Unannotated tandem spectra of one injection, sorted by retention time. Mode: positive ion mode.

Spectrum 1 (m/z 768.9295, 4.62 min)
    184.0739;322
    201.1651;295
    208.0646;303
    339.2655;546
    464.2814;9999
    465.2852;3095
    466.2827;1075
    482.2899;847
    502.2399;429
    522.2842;790

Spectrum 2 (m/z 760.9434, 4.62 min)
    464.2826;9999
    465.2843;3022
    466.2852;877
    482.2928;1597
    486.2635;2007
    487.2709;735
    504.2739;2712
    505.2758;713
    522.2849;6406
    523.2908;1692

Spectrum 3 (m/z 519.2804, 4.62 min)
    148.0065;6030
    201.1651;1554
    208.0637;1564
    339.2681;2004
    464.2820;9999
    465.2899;2086
    486.2648;7958
    502.2298;4516
    503.2331;1443
    504.2757;2242

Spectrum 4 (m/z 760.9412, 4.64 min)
    464.2813;9999
    465.2878;3474
    466.2845;1333
    482.2920;1609
    486.2654;1911
    500.3002;821
    504.2718;2459
    505.2793;824
    522.2855;7489
    523.2880;2002

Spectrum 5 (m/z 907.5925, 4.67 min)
    354.2790;2225
    355.2813;686
    372.2853;1548
    390.2950;548
    408.3098;966
    464.2820;9999
    465.2845;3496
    466.2839;995
    482.2929;1399
    500.3045;842

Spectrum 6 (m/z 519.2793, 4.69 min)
    126.0255;1534
    148.0067;8363
    208.0653;1507
    339.2610;2197
    397.2697;2671
    464.2831;9999
    465.2852;3276
    486.2624;9140
    502.2316;4323
    504.2762;4633

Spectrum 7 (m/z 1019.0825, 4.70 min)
    462.2686;1344
    464.2822;9999
    465.2834;2739
    466.2846;1138
    482.2917;3745
    483.2949;1232
    500.3020;5346
    501.3066;1472
    522.2844;7006
    523.2879;1399

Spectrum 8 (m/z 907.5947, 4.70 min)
    354.2801;2003
    372.2915;1481
    373.2903;538
    408.3065;686
    464.2806;9999
    465.2865;3398
    466.2814;1104
    482.2924;1520
    483.2952;579
    500.3039;1078

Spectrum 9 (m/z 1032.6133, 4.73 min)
    339.2634;372
    464.2807;9999
    465.2841;2968
    466.2823;1199
    482.2923;2678
    483.2952;719
    500.3040;1800
    501.3055;495
    522.2874;478
    965.5027;314

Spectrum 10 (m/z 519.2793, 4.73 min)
    126.0261;1586
    148.0063;6435
    339.2682;1810
    397.2672;2319
    464.2827;9916
    465.2839;2496
    486.2644;9999
    502.2256;3332
    503.2335;1507
    504.2713;3776

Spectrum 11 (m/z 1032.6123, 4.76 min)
    184.0798;382
    464.2828;9999
    465.2808;2832
    466.2828;1454
    482.2943;2268
    483.2955;599
    500.3067;2146
    501.3109;493
    522.2862;796
    965.5131;590

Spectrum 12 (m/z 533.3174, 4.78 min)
    104.1119;1095
    145.1045;1587
    159.1190;1104
    184.0750;8266
    241.1991;1305
    253.1951;1500
    381.3137;6645
    382.3175;1853
    399.3247;9999
    400.3270;3254

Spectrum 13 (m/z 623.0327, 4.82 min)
    331.9548;1437
    393.9710;2472
    413.9762;1743
    415.9736;1368
    455.9857;2004
    475.9926;2038
    477.9897;4102
    540.0062;9999
    558.0147;3586
    623.0319;9846

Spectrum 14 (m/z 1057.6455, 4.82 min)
    379.2997;636
    464.2812;2468
    465.2899;900
    504.3123;9999
    505.3185;3513
    506.3153;1023
    522.3231;7040
    523.3267;2306
    540.3332;1637
    558.3489;649

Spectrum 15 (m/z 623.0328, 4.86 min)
    393.9705;2120
    413.9777;1363
    415.9731;1491
    455.9871;2047
    475.9953;2227
    477.9901;3865
    540.0051;9745
    541.0077;1286
    558.0167;3573
    623.0319;9999

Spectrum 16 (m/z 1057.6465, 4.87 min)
    379.3007;760
    464.2810;1236
    504.3135;9999
    505.3185;3156
    506.3134;985
    522.3242;5756
    523.3282;1799
    524.3264;600
    540.3325;1317
    558.3426;529

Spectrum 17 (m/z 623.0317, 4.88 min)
    393.9707;2831
    413.9779;1568
    415.9715;1504
    455.9889;2003
    475.9931;2380
    477.9874;4163
    540.0060;9842
    541.0106;1301
    558.0177;3643
    623.0312;9999

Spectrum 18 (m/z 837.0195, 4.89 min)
    379.2981;773
    504.3138;9999
    505.3169;3115
    506.3139;1052
    522.3221;7470
    523.3276;2336
    524.3271;688
    540.3321;1611
    541.3334;642
    558.3439;659

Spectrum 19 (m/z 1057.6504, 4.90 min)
    379.2986;767
    464.2822;2001
    465.2817;690
    504.3139;9999
    505.3182;3315
    506.3156;806
    522.3234;7524
    523.3263;2123
    524.3219;699
    540.3367;1199

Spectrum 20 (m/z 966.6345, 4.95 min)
    126.0258;509
    379.2994;905
    504.3143;9794
    505.3158;2905
    506.3145;987
    522.3237;9999
    523.3255;3564
    524.3272;1044
    540.3300;1401
    541.3353;644

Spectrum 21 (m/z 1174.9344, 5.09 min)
    339.2631;807
    356.2927;9999
    357.2991;2499
    374.3043;5322
    375.3084;1291
    765.6009;871
    766.6244;928
    783.6284;3064
    784.6245;1366
    785.6281;500

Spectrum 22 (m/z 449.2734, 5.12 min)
    147.1183;1207
    153.0426;9999
    159.1195;1045
    184.0744;1700
    201.1643;987
    213.1670;1640
    215.1816;1205
    255.2149;870
    351.3023;1922
    356.2910;2023

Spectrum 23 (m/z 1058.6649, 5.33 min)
    441.3344;406
    459.3443;272
    481.3015;226
    504.3143;330
    506.3286;9999
    507.3314;3276
    508.3310;840
    524.3388;1037
    525.3428;330

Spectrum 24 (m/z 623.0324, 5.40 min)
    331.9524;1362
    393.9713;2260
    413.9757;1434
    415.9726;1587
    455.9876;1722
    475.9911;2198
    477.9898;4277
    540.0054;9999
    558.0179;3266
    623.0308;9561

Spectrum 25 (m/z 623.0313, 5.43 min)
    331.9550;1300
    393.9710;2582
    413.9782;1991
    415.9717;1461
    455.9861;2254
    475.9926;2394
    477.9909;4059
    540.0066;9999
    558.0166;3437
    623.0326;9073

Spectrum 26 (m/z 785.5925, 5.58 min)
    184.0759;9999
    357.2776;1889
    361.2071;614
    363.2119;1002
    365.2336;1715
    367.2417;2195
    369.2755;1683
    387.2800;1172
    445.2886;1835
    446.2888;1285

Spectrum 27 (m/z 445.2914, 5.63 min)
    125.0017;503
    136.0619;1058
    137.0108;622
    137.0484;6655
    184.0729;4487
    185.0743;507
    279.2226;577
    413.2433;507
    443.2744;4743
    445.2872;9999

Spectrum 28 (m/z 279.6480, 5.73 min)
    104.1132;4316
    125.0011;1828
    149.0164;1687
    184.0768;9999
    190.9625;2654
    210.9711;1761
    216.9772;2544
    228.9806;2223
    233.1350;1379
    240.0847;1515

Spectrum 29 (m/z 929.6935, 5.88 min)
    104.1108;1374
    184.0759;4541
    185.0727;231
    478.3260;598
    496.2127;271
    496.3376;9999
    497.2653;282
    497.3432;2539
    498.3465;392
    518.3224;363

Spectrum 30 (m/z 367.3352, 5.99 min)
    107.0898;2372
    109.1037;2357
    133.1053;2705
    147.1156;4194
    149.1341;4040
    163.1515;2539
    184.0750;9999
    189.1646;2344
    201.1663;3977
    215.1793;4013

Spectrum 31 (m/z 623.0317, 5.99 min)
    184.0753;4181
    331.9532;1423
    393.9672;2048
    415.9713;1745
    455.9888;1943
    475.9947;2865
    477.9899;3707
    540.0060;9029
    558.0190;3294
    623.0339;9999

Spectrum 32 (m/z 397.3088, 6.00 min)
    107.0876;1399
    133.1052;1227
    159.1157;1515
    173.1354;1089
    184.0747;9999
    185.1334;1839
    199.1495;1434
    201.1686;2270
    379.2976;2245
    380.3052;1566

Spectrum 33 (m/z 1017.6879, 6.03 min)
    104.1110;2308
    184.0754;5595
    496.3374;9193
    497.3408;2380
    498.3482;557
    504.3437;673
    522.3538;9999
    523.3567;2871
    524.3621;532
    1017.6862;1089

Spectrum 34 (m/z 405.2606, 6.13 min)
    107.0902;102
    125.0057;198
    145.1057;133
    159.1206;200
    171.0637;103
    184.0753;1510
    213.1650;108
    290.2065;212
    293.1320;316
    405.2599;9999

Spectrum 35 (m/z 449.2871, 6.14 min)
    127.0356;154
    135.1218;83
    171.0641;161
    184.0758;1760
    188.0677;133
    204.1167;94
    215.0869;97
    337.1579;226
    377.1898;113
    449.2862;9999

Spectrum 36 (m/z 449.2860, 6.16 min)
    95.1011;322
    124.9965;478
    126.0254;344
    175.1531;389
    184.0758;6425
    185.0699;319
    239.1794;322
    273.1480;376
    447.2589;312
    449.2851;9999

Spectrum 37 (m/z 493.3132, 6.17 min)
    104.1108;1019
    125.0041;320
    184.0748;9999
    313.2766;283
    493.3139;1233

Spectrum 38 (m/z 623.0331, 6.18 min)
    184.0758;9999
    393.9697;2798
    413.9797;1610
    415.9719;1677
    455.9854;2475
    475.9916;2897
    477.9913;4082
    540.0026;9853
    558.0177;4394
    623.0321;9745

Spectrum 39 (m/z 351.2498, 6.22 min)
    97.0683;319
    107.0505;372
    160.0372;331
    184.0703;1042
    218.0852;331
    257.0832;450
    263.1764;335
    333.2228;478
    349.2303;1705
    351.2487;9999

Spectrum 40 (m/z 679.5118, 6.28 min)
    184.0754;2417
    349.2305;203
    351.2490;9999
    352.2534;1837
    353.2585;439

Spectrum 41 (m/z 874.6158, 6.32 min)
    104.1117;360
    146.9845;2734
    184.0754;2076
    341.3048;1777
    487.2782;6811
    488.2798;1393
    489.2900;319
    546.3515;9999
    547.3569;2798
    548.3558;446

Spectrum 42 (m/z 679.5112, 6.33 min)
    184.0756;1376
    351.2496;9999
    352.2522;2005
    353.2572;382

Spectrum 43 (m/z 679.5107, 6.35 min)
    184.0755;3986
    185.0792;236
    351.2498;9999
    352.2525;2213
    353.2585;466
    383.2063;370

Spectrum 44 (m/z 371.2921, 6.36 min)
    121.1039;4985
    133.1040;7138
    135.1202;6454
    147.1186;6240
    161.1355;6723
    175.1497;4736
    189.1657;4841
    201.1647;9999
    215.1802;9189
    371.2918;8427

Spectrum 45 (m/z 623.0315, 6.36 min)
    184.0753;7253
    393.9679;2090
    413.9736;1456
    415.9712;1737
    455.9842;2049
    475.9898;1751
    477.9896;3648
    540.0058;9999
    558.0135;2658
    623.0341;8020

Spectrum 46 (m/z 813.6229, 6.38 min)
    115.0794;679
    184.0749;7211
    185.0820;391
    201.1673;462
    215.1802;450
    235.1719;627
    339.2673;685
    371.2934;9999
    372.2975;2759
    373.3009;532

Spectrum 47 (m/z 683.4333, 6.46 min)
    184.0748;951
    185.0754;182
    351.2490;180
    352.2503;60
    353.2575;64
    505.3546;59
    683.4335;9999

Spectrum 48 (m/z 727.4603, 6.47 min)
    104.1072;148
    184.0395;119
    184.0760;2737
    185.0773;301
    319.2267;583
    320.2281;134
    323.2164;117
    323.2603;138
    429.2926;156
    727.4590;9999

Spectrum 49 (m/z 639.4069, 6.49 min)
    184.0750;9999
    185.0775;633
    639.4070;6850

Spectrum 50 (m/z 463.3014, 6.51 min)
    111.0441;149
    127.0391;147
    171.0647;131
    184.0748;1193
    185.0808;146
    188.0675;139
    199.0969;172
    337.1379;131
    337.1615;210
    463.3001;9999

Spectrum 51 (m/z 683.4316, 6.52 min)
    104.1116;148
    125.0052;220
    184.0749;6528
    185.0786;513
    321.2407;137
    337.2491;156
    351.2548;284
    505.3558;157
    680.4388;139
    683.4357;9999

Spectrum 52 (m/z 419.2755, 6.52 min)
    109.1068;177
    125.0033;557
    149.1001;171
    184.0225;168
    184.0755;2668
    185.0751;288
    199.0981;206
    206.1304;199
    293.1346;678
    419.2749;9999

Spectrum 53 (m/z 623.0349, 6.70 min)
    184.0751;5629
    321.2409;1821
    393.9729;2160
    415.9719;1606
    455.9847;1734
    475.9929;2565
    477.9899;5605
    540.0040;9999
    558.0182;3784
    623.0344;8811

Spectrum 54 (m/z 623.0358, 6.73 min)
    184.0765;5809
    289.9432;1457
    393.9666;1918
    413.9789;1542
    455.9888;2052
    475.9874;2051
    477.9900;4481
    540.0070;9666
    558.0184;3311
    623.0325;9999

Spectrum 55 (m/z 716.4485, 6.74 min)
    146.9861;1086
    184.0754;9999
    185.0759;602
    255.1696;521
    351.2539;474
    533.3821;4211
    534.3815;1369
    657.3776;2444
    658.3360;464
    658.3807;882

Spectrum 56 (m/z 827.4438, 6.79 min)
    104.1079;382
    184.0749;9999
    185.0753;682
    365.1884;837
    425.2134;8324
    426.2172;1732
    647.4802;2851
    648.4804;795
    771.4763;2113
    772.4902;475

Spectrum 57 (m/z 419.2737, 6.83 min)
    121.1072;765
    139.0386;6137
    159.1237;967
    184.0736;9999
    185.1390;832
    202.1371;870
    260.1843;765
    332.2356;742
    339.2186;1237
    357.2164;825

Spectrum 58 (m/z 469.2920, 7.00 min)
    125.0053;203
    184.0755;1882
    185.0806;319
    409.2721;9999
    410.2729;2912
    411.2757;351
    469.2925;3508

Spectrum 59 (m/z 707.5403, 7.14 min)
    125.0023;237
    184.0748;9911
    185.0729;495
    365.2640;9999
    366.2165;249
    366.2666;1599
    367.2695;283
    478.3284;259
    521.3671;210
    705.4692;252

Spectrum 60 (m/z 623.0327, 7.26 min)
    184.0754;9582
    393.9687;2839
    413.9728;2261
    415.9743;1951
    455.9862;1735
    475.9892;2278
    477.9859;3742
    540.0057;9999
    558.0165;3663
    623.0317;9714

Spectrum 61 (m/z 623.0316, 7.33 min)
    184.0723;4463
    393.9738;2599
    413.9761;1596
    415.9719;1972
    455.9856;1734
    475.9957;2072
    477.9898;3883
    540.0043;9440
    558.0185;3257
    623.0353;9999

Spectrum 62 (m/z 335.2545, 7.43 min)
    97.0649;274
    105.0797;253
    112.0789;246
    147.1054;236
    189.1342;267
    295.1933;292
    313.2043;907
    331.2153;1080
    333.2326;330
    335.2541;9999

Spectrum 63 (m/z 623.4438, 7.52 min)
    125.0033;222
    184.0747;9999
    185.0779;650
    393.9675;438
    415.9677;233
    455.9809;280
    475.9895;394
    477.9897;608
    540.0042;1245
    558.0168;450

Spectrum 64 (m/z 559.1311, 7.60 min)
    161.1386;211
    184.0434;172
    184.0750;1520
    225.0443;231
    227.0820;164
    267.1247;255
    281.1378;262
    299.0652;208
    301.0641;220
    559.1296;9999

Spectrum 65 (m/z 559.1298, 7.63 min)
    161.1369;749
    184.0762;3186
    223.0680;814
    224.0573;510
    225.0423;765
    265.1830;580
    267.1161;2029
    557.3613;971
    557.5172;526
    559.1313;9999

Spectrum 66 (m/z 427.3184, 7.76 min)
    125.0996;635
    161.1285;516
    184.0749;3254
    186.1098;575
    227.1217;516
    265.2592;648
    425.2415;602
    425.3069;628
    425.3638;622
    427.3159;9999

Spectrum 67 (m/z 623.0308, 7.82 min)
    184.0761;4824
    331.9509;1747
    393.9701;2119
    413.9819;1817
    455.9882;2314
    475.9950;1980
    477.9898;4380
    540.0067;9999
    558.0175;3524
    623.0312;7942

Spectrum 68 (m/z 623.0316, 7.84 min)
    184.0745;6261
    393.9684;2631
    413.9749;2141
    415.9693;1605
    455.9861;2559
    475.9957;2360
    477.9842;3931
    540.0054;9999
    558.0204;3973
    623.0349;9838

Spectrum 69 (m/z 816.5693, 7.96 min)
    184.0747;9999
    185.0801;643
    631.4899;1146
    632.4900;433
    633.5047;1283
    634.5107;517
    755.4819;885
    757.5006;983
    814.5469;461
    816.5700;635

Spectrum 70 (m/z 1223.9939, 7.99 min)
    423.3212;9999
    424.3251;2934
    425.3265;395
    441.3324;3156
    442.3364;902
    464.3499;561
    823.6560;383
    824.6617;248

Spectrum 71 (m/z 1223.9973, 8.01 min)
    184.0757;1316
    423.3189;9999
    424.3256;3449
    425.3246;571
    441.3305;3049
    442.3426;966
    464.3532;638
    465.3454;388
    782.5671;543
    783.5757;410

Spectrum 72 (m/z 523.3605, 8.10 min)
    104.1033;438
    148.0077;395
    184.0764;9999
    185.0801;550
    211.0921;412
    224.2081;369
    521.3563;1163
    521.3895;1095
    521.4474;386
    523.3533;1966

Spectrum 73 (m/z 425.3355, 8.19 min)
    157.0147;779
    159.1193;716
    171.0439;600
    184.0784;1479
    202.0192;608
    237.1162;654
    305.2095;600
    423.2393;669
    423.3196;3208
    425.3311;9999

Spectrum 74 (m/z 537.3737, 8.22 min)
    109.1049;890
    184.0755;2298
    225.0676;485
    225.1125;2153
    256.2663;427
    313.2683;447
    495.3070;509
    534.3874;472
    535.4017;592
    537.3755;9999

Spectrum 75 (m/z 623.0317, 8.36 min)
    184.0736;1047
    393.9707;2921
    415.9785;1881
    455.9833;1741
    475.9933;1755
    477.9848;3970
    540.0042;9999
    541.0064;1261
    558.0184;2864
    623.0348;9285

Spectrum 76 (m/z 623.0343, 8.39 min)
    331.9523;1283
    393.9709;2770
    415.9700;1321
    455.9873;2268
    475.9921;2586
    477.9913;2915
    540.0036;9999
    541.0046;1877
    558.0157;2662
    623.0326;9879

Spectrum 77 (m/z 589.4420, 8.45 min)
    184.0773;1315
    188.0694;316
    195.1026;538
    335.2172;1701
    336.2263;313
    586.4695;309
    587.3470;293
    587.4349;431
    587.5567;451
    589.4431;9999

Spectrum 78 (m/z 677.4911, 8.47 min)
    123.0860;347
    155.0723;477
    161.0997;363
    184.0387;670
    184.0761;4480
    342.2256;363
    674.5013;755
    675.3786;493
    675.5019;1042
    677.4976;9999

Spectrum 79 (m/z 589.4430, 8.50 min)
    184.0740;1137
    186.0747;321
    195.0971;526
    335.2206;936
    410.2188;414
    510.3868;294
    587.4019;298
    587.4512;768
    587.5500;768
    589.4399;9999

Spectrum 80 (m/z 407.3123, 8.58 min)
    125.0001;1197
    135.0033;575
    144.1431;453
    184.0761;9999
    185.0721;535
    261.2296;459
    264.2685;3288
    265.2715;1435
    405.3324;622
    407.3116;1673

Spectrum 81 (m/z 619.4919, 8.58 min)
    335.2230;1477
    393.9695;2384
    413.9758;1498
    455.9921;2010
    475.9928;2588
    477.9883;4065
    540.0040;9999
    558.0201;2252
    617.4758;1654
    619.4852;2097

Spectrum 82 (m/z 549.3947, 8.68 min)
    184.0755;465
    184.8919;407
    253.1503;216
    437.2660;470
    532.3951;189
    546.4660;191
    547.3586;260
    547.4205;557
    547.4711;256
    549.3885;9999

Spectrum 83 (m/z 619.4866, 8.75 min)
    331.9570;1262
    393.9707;2776
    413.9809;1401
    415.9694;1199
    455.9846;1581
    475.9971;2029
    477.9885;3498
    540.0063;9999
    558.0135;2213
    617.4798;1014

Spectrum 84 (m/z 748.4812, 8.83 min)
    148.0058;2362
    184.0757;9999
    395.2661;1037
    484.2419;1554
    485.2359;598
    502.2649;1155
    605.4695;701
    605.5554;1605
    623.4737;1472
    624.4392;1037

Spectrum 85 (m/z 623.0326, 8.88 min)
    351.9560;1022
    393.9760;2061
    413.9785;1850
    415.9729;1328
    455.9866;1984
    475.9922;1254
    477.9881;3172
    540.0052;7234
    558.0182;2875
    623.0323;9999

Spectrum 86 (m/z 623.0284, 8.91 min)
    393.9711;2335
    413.9732;2122
    415.9775;1895
    455.9868;1539
    475.9940;1908
    477.9865;3603
    540.0076;9999
    541.0103;1748
    558.0141;2682
    623.0310;8528

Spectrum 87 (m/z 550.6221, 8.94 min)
    144.0868;312
    193.0233;296
    277.9192;312
    286.1851;363
    298.3445;464
    457.3201;300
    490.3606;370
    547.4381;862
    548.4288;289
    550.6251;9999

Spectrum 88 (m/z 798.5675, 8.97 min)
    146.9842;1970
    148.0088;1072
    184.0756;9999
    486.2394;937
    542.2550;895
    615.5011;2883
    616.4982;2221
    739.4820;2489
    740.4944;1249
    796.4323;1016

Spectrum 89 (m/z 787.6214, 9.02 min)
    184.0755;7299
    185.0797;392
    405.3112;9999
    406.3142;3318
    407.3183;449
    423.3222;2428
    424.3266;671
    446.3337;461
    447.3430;205

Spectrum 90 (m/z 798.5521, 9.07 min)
    146.9833;2062
    184.0748;9999
    185.0762;1028
    486.2367;1072
    542.2319;1290
    615.4928;3742
    616.4987;1871
    740.4913;1301
    796.4735;2759
    796.5929;1067

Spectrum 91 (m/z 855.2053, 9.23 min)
    184.0763;238
    301.0632;176
    355.0731;521
    356.0727;362
    357.0700;213
    359.0208;337
    372.0992;177
    373.0953;272
    430.0999;176
    855.2087;9999

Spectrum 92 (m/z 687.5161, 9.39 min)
    172.9933;271
    176.0644;316
    356.2957;368
    560.5060;528
    647.5184;358
    684.4117;295
    685.3769;479
    685.4330;2081
    685.5202;431
    687.5181;9999

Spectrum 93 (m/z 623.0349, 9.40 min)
    216.9277;1877
    331.9453;1842
    393.9677;2347
    413.9763;3037
    475.9979;3186
    477.9901;4190
    478.9836;1486
    540.0089;9999
    558.0190;4749
    623.0357;7701

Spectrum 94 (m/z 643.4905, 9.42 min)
    218.0977;139
    251.1635;115
    347.2215;132
    351.2560;154
    640.4708;112
    640.6562;120
    641.4760;272
    641.5211;136
    641.6395;147
    643.4910;9999

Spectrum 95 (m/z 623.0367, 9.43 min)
    393.9777;2794
    413.9856;1979
    415.9772;1891
    455.9862;2880
    457.9862;1631
    475.9839;2665
    477.9940;3591
    540.0049;9999
    558.0143;3936
    623.0341;8666

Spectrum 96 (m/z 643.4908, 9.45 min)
    132.0720;249
    156.9942;300
    226.9528;255
    277.1786;242
    351.1865;255
    351.2572;290
    393.2872;433
    641.4801;545
    641.5289;306
    643.4935;9999

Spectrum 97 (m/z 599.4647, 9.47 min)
    158.9680;247
    159.0009;116
    184.8877;107
    200.9483;107
    226.9553;245
    256.9067;110
    487.3426;176
    597.4039;138
    597.4893;181
    599.4623;9999

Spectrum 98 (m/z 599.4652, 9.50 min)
    134.9975;197
    157.0647;175
    158.9653;613
    200.9562;235
    226.9512;359
    227.1573;162
    324.9037;203
    487.3398;184
    597.4346;195
    599.4644;9999

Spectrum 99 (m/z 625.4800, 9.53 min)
    291.9120;676
    331.9595;690
    343.1974;745
    455.9886;837
    477.9885;745
    540.0066;2059
    558.0316;887
    622.0238;9999
    623.0313;2905
    625.4727;7685

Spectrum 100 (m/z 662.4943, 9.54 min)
    136.0647;9999
    137.0676;838
    158.9709;1022
    252.8886;838
    311.3042;541
    597.4308;561
    659.5203;811
    660.4738;805
    660.5355;752
    660.6458;792

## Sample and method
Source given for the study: animalia
MS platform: maXis
Preparation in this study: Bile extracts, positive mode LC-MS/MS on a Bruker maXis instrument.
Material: bile
Method: positive mode LC-MS/MS, maXis
Dataset: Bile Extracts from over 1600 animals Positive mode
